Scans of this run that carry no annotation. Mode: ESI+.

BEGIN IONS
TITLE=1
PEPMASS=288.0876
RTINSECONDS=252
83.0511 7
84.0401 5
95.0840 7
105.0708 6
109.0984 6
115.0510 6
138.0995 5
143.0931 8
169.0664 7
182.0738 7
184.0734 6
187.1394 6
199.0606 9
201.0083 5
205.0532 5
205.1568 5
211.1006 6
217.0767 6
226.0523 5
227.0549 6
229.0876 44
229.2040 5
230.0466 15
235.1341 5
245.0740 9
252.1385 5
255.1739 5
261.8278 6
266.0671 6
271.1405 6
273.0659 84
274.0700 9
275.0788 24
276.0821 6
286.0608 8
288.0888 100
END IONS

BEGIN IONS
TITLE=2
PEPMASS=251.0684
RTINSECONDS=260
133.0277 12
145.1013 5
149.1223 6
151.0374 7
163.1091 5
173.0128 5
177.0581 5
179.1467 7
195.1048 8
196.0854 6
197.1360 7
200.9928 5
205.1563 7
207.0479 6
214.0620 6
219.0825 6
245.7849 10
251.0704 100
END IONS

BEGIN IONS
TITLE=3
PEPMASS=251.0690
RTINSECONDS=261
77.0368 8
80.8918 10
81.0714 4
99.0451 7
107.0486 4
120.0453 6
121.0973 6
133.0627 7
139.0430 7
151.0368 6
155.0334 6
158.0631 7
173.1347 5
175.0372 6
177.1289 6
178.0635 7
181.0546 6
193.0825 5
195.0685 5
197.1349 6
202.1680 8
205.0497 4
219.0692 4
227.0299 4
251.0694 100
END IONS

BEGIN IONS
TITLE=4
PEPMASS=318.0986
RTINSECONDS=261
107.0133 1
121.1038 2
131.0831 2
159.1124 2
186.0554 9
187.0593 1
188.0566 1
201.0754 2
202.0513 2
213.0527 1
214.0510 3
215.0538 2
217.1197 2
228.0639 4
229.0732 14
230.0497 2
230.0756 4
231.0567 2
242.0429 5
243.0604 1
257.0685 20
258.0661 3
259.0598 2
259.0941 2
269.1246 1
273.0694 3
274.0730 2
275.0781 3
285.0638 39
286.0666 6
301.1747 1
302.0679 10
303.0760 12
304.0794 3
311.0125 2
318.0996 100
END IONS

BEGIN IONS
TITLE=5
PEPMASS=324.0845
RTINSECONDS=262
85.0320 13
95.0859 19
99.0295 15
105.0717 15
111.0274 12
121.1045 12
135.1217 21
137.0628 14
175.0802 17
176.1439 56
177.1511 12
179.1467 13
183.0784 25
200.0378 20
211.0786 21
213.0517 24
229.0576 14
239.0408 12
239.0730 100
240.0768 12
241.0500 37
243.0661 25
247.0876 18
252.0995 12
259.0953 22
267.0680 14
267.1426 17
271.0757 21
271.0959 24
271.1354 16
281.0762 70
285.1136 36
287.1520 12
297.1104 59
303.1269 15
324.0874 86
END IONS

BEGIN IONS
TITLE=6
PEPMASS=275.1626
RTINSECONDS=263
98.0597 5
105.0461 6
109.1006 3
124.1418 6
127.1255 4
133.1028 4
147.1132 4
151.0385 4
174.0668 5
175.0355 5
183.0973 4
189.0586 7
205.0234 3
207.0621 4
210.9495 3
221.0466 6
226.0314 11
227.0731 3
231.0626 3
235.0327 2
241.0682 4
244.0652 4
250.0586 9
253.0761 5
260.0495 4
273.1018 3
275.1628 100
END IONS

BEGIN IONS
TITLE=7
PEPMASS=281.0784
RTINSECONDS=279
92.0496 33
93.0716 91
100.9676 53
119.0782 42
120.9754 100
121.0659 36
145.0991 31
146.0373 58
147.0805 38
150.0578 65
165.0924 49
173.0149 71
183.0047 53
184.0594 64
185.0414 40
185.0645 44
186.0794 84
203.0484 64
211.0187 51
211.1475 62
223.0661 58
226.9877 80
240.0323 35
252.9136 69
259.1210 64
259.2427 58
262.1156 69
265.1569 62
279.1963 89
END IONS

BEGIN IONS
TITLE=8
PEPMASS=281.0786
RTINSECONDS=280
93.0702 3
109.1036 12
121.0663 10
133.1045 10
138.0108 7
138.1353 10
149.0464 9
149.1350 12
173.9971 10
179.0859 6
184.1073 10
187.0544 10
203.1083 10
205.1644 8
214.0621 10
219.0135 8
240.0399 6
247.0767 8
248.1202 8
251.1127 4
258.1722 13
259.0910 7
259.2043 10
263.1214 9
275.1665 6
279.1228 8
281.0814 100
END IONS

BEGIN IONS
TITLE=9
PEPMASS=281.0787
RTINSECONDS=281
112.9909 35
119.0860 13
121.1009 20
123.0793 13
133.0634 17
133.1019 17
137.0933 12
149.0976 12
151.1152 16
152.0627 16
153.1252 12
159.0009 23
159.9822 13
173.0160 14
173.0544 12
175.1434 13
197.1369 12
198.0774 17
201.1531 14
203.1838 21
207.0156 13
209.0677 19
219.0129 22
219.0857 15
220.9873 13
222.0383 13
222.1212 17
224.0259 13
235.1441 14
237.0347 17
239.0672 15
247.0983 13
263.0060 12
266.1728 15
278.1236 14
281.0765 100
END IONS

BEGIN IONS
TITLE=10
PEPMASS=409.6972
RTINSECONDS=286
151.0643 8
161.1321 9
171.0619 7
183.0732 7
190.0337 6
203.0308 6
210.1421 8
223.0894 7
224.1265 6
228.0595 7
231.0708 6
235.1222 8
239.0390 6
240.1469 6
247.0666 7
251.0761 10
253.0827 7
284.0787 6
284.9642 6
298.0772 6
316.1886 6
325.0938 6
332.1728 6
347.0949 7
350.1376 8
352.6815 7
360.1758 6
366.1039 8
366.2423 6
367.1187 6
369.1111 6
377.0795 6
378.1242 12
389.1888 8
405.1189 9
409.7001 100
END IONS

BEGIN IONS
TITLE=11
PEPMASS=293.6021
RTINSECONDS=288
97.9899 6
113.0209 4
119.0457 7
124.0080 6
124.9858 7
130.1639 4
145.0988 3
149.0621 5
161.0972 7
162.0810 6
163.1417 4
166.0775 6
173.0909 9
175.0397 5
183.1190 6
187.0679 6
191.0676 5
211.0557 8
215.0586 5
215.0979 6
215.1425 4
219.1518 8
220.1069 5
222.0707 8
223.1219 5
229.0839 6
231.0853 4
246.0958 7
247.1599 5
251.0694 100
252.0751 20
267.0799 7
268.1061 6
269.0816 31
270.0673 3
282.0945 41
END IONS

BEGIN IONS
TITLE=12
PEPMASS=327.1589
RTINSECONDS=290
83.0408 3
128.0735 3
160.0677 3
183.0813 6
187.1104 3
199.0418 5
203.0324 7
211.0743 13
212.0802 5
213.0501 3
217.0496 7
221.0297 3
224.0869 4
227.0679 4
229.0488 6
239.0676 34
240.0733 3
241.0472 14
242.0906 3
243.1001 3
244.9257 3
253.0827 3
255.0596 9
256.0673 3
259.1006 5
265.0869 3
271.0943 16
272.1006 8
275.1517 3
285.0296 3
285.1095 19
296.1439 3
297.1111 16
298.1134 6
325.1292 32
327.1568 100
END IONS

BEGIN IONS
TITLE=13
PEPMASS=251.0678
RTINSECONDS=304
147.0220 9
157.0880 6
166.0885 6
167.1169 5
173.0910 6
177.0870 5
179.0155 8
192.0284 5
197.0575 5
199.0602 3
204.0159 8
210.0344 5
211.0272 8
215.0473 7
219.0385 24
225.0421 6
228.0433 31
234.0463 15
239.0646 6
240.0646 10
245.9668 5
248.9952 2
249.0931 9
251.0708 100
END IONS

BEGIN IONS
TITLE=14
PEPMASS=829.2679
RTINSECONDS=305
263.0530 4
395.0744 6
410.0968 8
425.1209 100
426.1246 23
427.1360 23
428.1404 5
END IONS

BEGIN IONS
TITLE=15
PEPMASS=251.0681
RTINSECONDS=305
97.0295 9
111.0450 8
120.0435 8
123.0775 8
128.9846 8
165.9565 4
165.9912 9
172.0065 15
173.1409 16
179.0622 9
180.0090 11
181.1106 7
193.0887 7
195.0562 7
195.9286 5
196.0192 3
197.0461 9
198.0343 8
201.0106 10
204.0229 16
206.9514 7
207.0825 9
210.0193 8
216.1335 8
224.0389 10
232.1727 20
233.0457 20
233.1536 5
234.0456 9
237.0766 7
240.0711 9
242.0580 9
246.1160 7
251.0685 100
END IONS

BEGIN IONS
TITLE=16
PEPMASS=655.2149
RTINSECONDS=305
263.0533 13
395.0770 8
410.0992 15
411.1005 4
425.1221 100
426.1237 23
427.1365 50
428.1371 9
END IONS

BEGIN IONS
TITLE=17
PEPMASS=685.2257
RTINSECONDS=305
263.0530 7
395.0716 8
410.0990 9
411.1042 3
425.1211 100
426.1252 23
427.1350 31
428.1329 10
443.1245 3
END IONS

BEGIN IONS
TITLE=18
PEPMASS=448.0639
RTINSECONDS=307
88.0763 5
114.0874 3
133.1012 4
136.0149 5
165.9792 9
191.1000 4
193.1248 3
194.0096 100
195.0101 13
196.0035 7
231.1276 3
281.0785 47
282.0803 10
283.0738 7
285.1664 3
448.0601 20
END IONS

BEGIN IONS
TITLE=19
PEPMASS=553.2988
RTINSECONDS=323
98.0688 1
127.0399 1
135.1195 1
147.1147 1
157.0955 1
201.0431 2
229.0916 1
230.0978 1
231.0499 1
241.0509 1
253.0781 1
259.0989 1
272.1333 1
279.0647 1
296.2573 1
315.0846 2
327.0716 1
327.1593 3
328.1628 1
331.0984 4
341.1172 1
364.0762 1
366.1528 1
391.2427 2
430.6998 1
431.7103 1
435.7322 1
441.1107 1
446.2364 1
451.1180 1
467.9828 1
483.2201 2
550.2327 1
551.1919 2
551.2826 11
553.3000 100
END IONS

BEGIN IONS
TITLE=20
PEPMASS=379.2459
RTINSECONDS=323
86.0575 3
121.0136 4
125.0613 3
128.0608 3
163.0413 3
165.0578 5
173.0745 3
184.9948 4
185.1323 3
186.0566 3
201.0605 3
213.1311 3
217.0427 3
219.0395 4
239.1785 5
248.0575 3
253.0844 3
253.2186 3
257.0837 8
262.1804 3
263.0620 3
271.0920 6
275.1576 3
281.0786 3
283.0828 4
284.1229 3
293.0597 5
313.1447 22
314.1505 3
317.1494 3
330.0995 3
347.0936 3
367.1944 3
377.1179 5
377.2368 6
379.2477 100
END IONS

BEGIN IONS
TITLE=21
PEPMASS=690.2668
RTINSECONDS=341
318.1433 4
321.2050 3
323.1455 47
365.0609 24
380.0864 11
381.0898 3
395.1105 100
396.1147 21
397.1126 5
END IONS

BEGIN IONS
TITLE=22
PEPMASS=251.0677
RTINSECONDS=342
86.0283 4
97.0660 6
121.1027 8
123.0125 5
150.1320 3
151.0743 2
153.0903 3
153.1262 4
159.1153 4
181.0113 3
182.0450 5
192.8878 6
213.0526 4
229.0846 3
230.0879 8
233.1515 2
235.0715 4
235.1690 3
236.0317 4
243.0831 8
246.9211 4
247.0677 4
247.7765 2
251.0673 100
END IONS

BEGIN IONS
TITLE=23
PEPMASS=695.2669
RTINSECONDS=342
151.0762 13
245.1172 9
296.1662 8
298.0975 7
318.1441 9
321.2061 15
323.1465 80
324.1479 16
333.2060 12
359.1139 9
365.0637 20
366.0500 10
367.0856 6
380.0875 15
381.0958 13
395.1119 79
396.0717 6
396.1119 16
403.1924 8
411.0726 17
427.2787 7
437.1947 100
438.1972 32
439.2028 10
440.0955 7
441.1156 66
442.1194 13
445.3314 9
453.0865 7
455.1288 6
514.2731 7
650.6718 7
691.3655 8
692.3677 8
693.3126 7
693.3511 7
END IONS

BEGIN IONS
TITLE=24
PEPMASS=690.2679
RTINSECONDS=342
109.0997 13
121.1003 11
130.0522 9
151.0737 12
165.0923 17
167.0674 13
211.0796 11
227.1145 12
260.0955 12
299.2328 12
315.1020 17
318.2457 9
323.1433 73
325.1654 14
333.2060 54
334.2056 16
349.0467 11
365.0593 34
367.2274 10
380.0818 15
381.2621 37
389.0669 9
392.2219 9
395.1095 100
396.1129 26
429.0317 10
429.3420 9
437.1938 29
438.2046 19
445.3350 17
452.6989 10
647.2700 16
687.1812 11
687.2971 13
687.3547 11
688.3719 12
END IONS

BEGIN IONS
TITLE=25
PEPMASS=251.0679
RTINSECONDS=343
95.0838 5
107.0889 7
111.0791 6
120.0426 7
122.9856 7
124.0875 5
127.0092 7
127.0384 7
133.1016 4
136.0845 5
137.0180 3
137.0947 6
142.0821 9
149.0228 11
151.0834 6
152.1200 6
153.0458 7
163.1092 5
182.0446 20
190.0296 6
195.0728 10
201.0563 4
203.1454 3
210.1231 6
229.0811 4
251.0674 100
END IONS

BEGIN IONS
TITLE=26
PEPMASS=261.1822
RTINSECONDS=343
131.0504 6
133.0752 6
134.0600 7
147.1146 7
159.0806 5
169.0593 4
173.0584 4
177.0537 5
189.0556 9
190.0532 8
192.0395 4
201.0526 15
203.0266 5
203.1755 5
205.0500 19
206.0502 6
213.0554 4
218.0478 5
226.0454 5
227.0668 13
228.0742 24
229.0496 18
229.0780 4
230.0533 39
231.0594 7
232.0637 8
235.0549 5
242.0375 4
243.0677 6
243.0983 14
244.0696 8
245.0820 6
259.0948 58
259.1737 8
259.2563 5
261.1823 100
END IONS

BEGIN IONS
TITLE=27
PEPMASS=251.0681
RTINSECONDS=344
81.0715 8
97.0639 17
107.0533 8
111.0409 9
113.0586 6
131.0016 11
132.0791 9
137.0224 9
149.0187 5
159.1175 9
179.0998 11
181.1180 6
182.0440 52
183.0542 14
185.0631 10
195.0634 4
200.0573 6
201.1661 24
204.0672 10
211.0484 13
216.0260 10
226.0267 12
229.0054 11
232.1544 9
249.1110 10
251.0662 100
END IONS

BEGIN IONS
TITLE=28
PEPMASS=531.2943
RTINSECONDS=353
129.0674 4
137.0245 5
200.1065 9
217.0402 4
243.1672 4
259.1018 9
275.1654 4
291.0624 5
295.1660 4
302.1830 4
316.1012 6
330.2664 4
348.1642 5
357.0604 5
367.2436 15
368.2479 6
372.1149 4
372.2256 5
395.0021 4
396.1722 6
403.0754 7
404.0347 5
406.0220 4
431.0282 9
449.0326 8
461.0741 5
467.0664 5
471.6800 4
479.0785 5
497.0992 14
501.1749 4
507.0819 13
528.2491 6
529.2565 8
529.3571 5
531.2963 100
END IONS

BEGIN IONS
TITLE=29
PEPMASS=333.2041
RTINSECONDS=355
82.0714 7
86.0607 6
93.0670 5
117.0693 6
134.1099 6
135.1203 5
136.0181 6
153.0674 6
167.1127 5
184.0765 6
185.0497 5
187.0509 5
192.9949 5
193.9771 5
197.0437 11
197.0677 5
199.1446 5
201.0385 7
234.0769 7
253.1464 5
255.0626 5
258.0369 5
276.0690 7
280.0831 8
282.0612 6
284.0517 5
291.0746 8
297.1563 6
298.0742 5
299.0836 5
309.0792 5
311.0646 7
319.1001 6
325.1004 8
331.1179 12
333.2067 100
END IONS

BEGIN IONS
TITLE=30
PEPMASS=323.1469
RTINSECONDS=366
162.0563 1
227.0582 4
255.0530 5
270.0763 41
280.1341 1
281.0505 1
281.0795 11
282.0812 2
299.0955 5
321.0792 1
321.2020 1
323.1473 100
END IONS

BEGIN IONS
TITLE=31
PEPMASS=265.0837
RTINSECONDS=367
89.0376 8
95.0162 5
100.0749 10
102.9686 8
121.1006 8
131.0493 8
141.0216 8
163.1093 7
169.1222 8
177.0527 6
181.0160 14
221.0285 7
231.0925 8
241.0903 10
247.0965 10
249.1515 7
265.0808 100
END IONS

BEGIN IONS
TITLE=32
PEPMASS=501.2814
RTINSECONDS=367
145.1027 1
169.0521 1
176.0723 1
189.0520 3
191.0240 1
194.9468 1
200.1038 3
213.1154 1
216.0990 1
229.0470 1
229.0843 3
237.0812 1
241.0807 2
243.1018 3
244.1099 1
251.0549 1
259.0951 11
259.1731 1
260.0988 1
261.1850 3
263.0959 1
272.9048 1
277.1481 2
299.1116 1
308.0625 1
310.2335 1
316.1729 1
337.2340 1
385.1494 1
390.1778 1
441.1114 1
445.2603 2
499.1685 1
499.2634 4
499.3097 1
501.2822 100
END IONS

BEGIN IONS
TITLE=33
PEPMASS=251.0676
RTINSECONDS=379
95.0513 6
95.0845 16
133.1018 11
140.0366 6
147.1078 5
158.1081 6
161.1292 7
170.0131 4
172.9786 6
177.1259 4
192.0700 4
195.0638 9
205.1165 6
217.1613 8
229.0911 6
232.9233 7
251.0700 100
END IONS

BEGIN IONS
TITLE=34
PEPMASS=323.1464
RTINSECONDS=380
91.0376 1
95.0822 1
121.0989 2
123.0391 1
141.0585 1
144.0543 1
151.0965 1
152.0653 1
153.1300 3
155.0864 2
163.0620 2
166.0774 1
168.0586 1
177.0162 1
193.0061 1
193.1130 1
201.0567 1
229.0449 2
229.0827 1
230.0842 1
236.2048 1
237.1052 1
240.0807 1
241.0482 1
251.0688 1
255.0649 3
269.0743 1
271.1003 3
281.0791 11
282.0854 3
285.0719 1
285.1087 1
290.0828 1
295.1153 1
299.0922 1
323.1474 100
END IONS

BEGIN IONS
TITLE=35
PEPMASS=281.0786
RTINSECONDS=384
81.0675 13
85.0999 8
95.0845 10
99.9865 11
123.1192 11
129.0741 4
133.0641 83
134.0593 9
135.0507 6
137.1304 7
141.0960 13
145.0438 8
148.1123 7
175.0972 13
183.0664 8
186.0648 13
203.1007 3
213.0555 4
219.1699 9
229.0786 15
233.0828 12
243.0505 8
245.1554 6
247.2418 10
253.0369 11
255.0257 7
259.0268 8
261.1159 9
262.2178 5
264.2035 3
265.1187 7
266.2427 5
281.0807 100
END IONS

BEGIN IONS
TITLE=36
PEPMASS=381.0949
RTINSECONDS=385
79.0547 3
80.9458 3
152.0748 3
161.0977 3
191.0339 3
199.0122 3
203.0703 3
213.0621 3
245.0832 8
249.1470 3
253.1493 3
257.0804 5
258.0774 11
266.2292 3
271.1106 5
272.0628 3
275.0836 3
276.9978 3
283.0931 3
287.0871 3
298.1330 3
313.1449 45
314.1455 7
319.1224 4
340.1186 3
345.2321 5
349.4146 3
351.0452 4
358.2441 3
371.0981 7
373.1523 3
379.0660 3
379.1747 5
379.2465 6
379.2887 3
381.0975 100
END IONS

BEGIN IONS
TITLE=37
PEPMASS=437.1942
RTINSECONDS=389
97.1018 6
111.1149 10
119.0776 6
125.0994 7
135.1159 10
147.0320 14
151.0920 7
155.0991 6
165.1225 7
175.1229 5
179.1490 9
199.1658 6
211.1274 9
219.0948 5
221.1226 6
231.1256 5
249.1086 7
253.2138 18
254.2333 5
263.1073 6
267.1178 8
273.0972 8
310.1068 7
312.0210 6
313.0773 7
315.0564 6
321.3260 6
347.9949 6
372.1451 7
393.2689 9
395.1017 9
397.0936 6
401.1949 6
435.1923 13
435.2751 6
437.1962 100
END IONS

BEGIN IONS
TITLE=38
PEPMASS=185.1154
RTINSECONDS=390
85.0286 14
99.0249 11
107.9756 10
159.0483 14
161.0393 13
170.0378 25
176.0685 17
179.0441 14
182.0481 15
182.1109 5
182.1318 7
185.1144 100
END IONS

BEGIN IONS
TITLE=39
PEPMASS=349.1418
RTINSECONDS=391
123.1154 6
136.0447 5
137.0246 8
145.1013 6
162.0540 5
165.0345 5
167.1050 6
185.1306 5
189.1026 6
208.0578 4
225.1705 6
236.0995 7
237.1185 5
244.9848 6
248.0925 11
251.0822 8
252.0930 4
259.0924 5
259.1570 8
261.2151 5
262.0158 6
270.0023 5
272.0641 14
292.9254 5
307.0924 6
307.1534 8
325.1116 6
328.0877 8
331.0843 5
333.2224 4
337.0677 6
340.1937 9
347.0855 9
347.1792 5
347.2149 14
349.1438 100
END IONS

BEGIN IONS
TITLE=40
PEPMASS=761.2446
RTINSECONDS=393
165.0526 6
211.0638 11
212.0680 7
263.0691 5
267.0966 5
281.0802 18
311.1280 26
325.0742 15
339.0894 7
353.0672 18
354.0696 10
359.1150 10
367.0775 8
368.0905 15
369.0999 13
383.1156 25
384.1210 7
385.0984 5
388.1252 6
437.2001 19
438.2035 10
473.1195 5
491.1341 8
505.1437 5
521.1822 100
522.1907 26
533.1834 15
534.1861 5
549.1773 26
550.1851 15
713.1913 12
714.1916 7
743.2404 30
744.2345 19
745.2449 6
761.2471 64
END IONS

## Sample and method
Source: Citrus sinensis
MS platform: maXis 4G
Preparation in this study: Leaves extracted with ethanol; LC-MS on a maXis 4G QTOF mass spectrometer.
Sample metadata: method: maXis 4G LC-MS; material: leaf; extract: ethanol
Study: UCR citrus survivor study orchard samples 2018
